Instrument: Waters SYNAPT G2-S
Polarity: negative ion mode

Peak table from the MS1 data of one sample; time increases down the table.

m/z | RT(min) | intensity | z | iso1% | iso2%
347.133 | 2.72 | 2.6e2 | - | - | -
507.809 | 2.72 | 2.5e2 | - | - | -
241.899 | 2.72 | 2.1e2 | - | - | -
512.856 | 2.72 | 1.7e2 | - | - | -
270.096 | 2.78 | 7.1e2 | - | - | -
150.056 | 2.78 | 3.3e2 | - | - | -
129.976 | 2.78 | 2.7e2 | - | - | -
290.884 | 2.78 | 1.8e2 | - | - | -
439.889 | 2.92 | 2.5e2 | - | - | -
185.884 | 2.92 | 1.9e2 | - | - | -
178.949 | 2.98 | 2.6e2 | - | - | -
543.826 | 2.98 | 2.5e2 | - | - | -
501.863 | 2.98 | 2.0e2 | - | - | -
118.927 | 3.05 | 3.1e2 | - | - | -
766.541 | 3.05 | 2.6e2 | - | - | -
306.918 | 3.05 | 1.9e2 | - | - | -
100.934 | 3.05 | 1.4e2 | - | - | -
238.932 | 3.11 | 2.8e2 | - | - | -
157.087 | 3.11 | 1.9e2 | - | - | -
342.874 | 3.19 | 5.0e2 | - | - | -
240.910 | 3.19 | 4.7e2 | - | - | -
186.930 | 3.19 | 3.3e2 | - | - | -
258.916 | 3.19 | 2.8e2 | - | - | -
143.935 | 3.19 | 2.7e2 | - | - | -
309.101 | 3.19 | 2.6e2 | - | - | -
176.960 | 3.19 | 2.3e2 | - | - | -
466.857 | 3.19 | 1.7e2 | - | - | -
398.869 | 3.19 | 1.7e2 | - | - | -
440.893 | 3.25 | 2.2e2 | - | - | -
763.513 | 3.25 | 2.1e2 | - | - | -
150.916 | 3.33 | 4.5e2 | - | - | -
439.822 | 3.33 | 1.4e2 | - | - | -
599.321 | 3.38 | 5.2e2 | - | - | -
192.929 | 3.38 | 3.0e2 | - | - | -
350.111 | 3.38 | 2.6e2 | - | - | -
244.882 | 3.38 | 2.5e2 | - | - | -
582.883 | 3.44 | 4.2e2 | - | - | -
396.892 | 3.44 | 3.4e2 | - | - | -
527.819 | 3.44 | 3.2e2 | - | - | -
190.929 | 3.52 | 5.8e2 | - | - | -
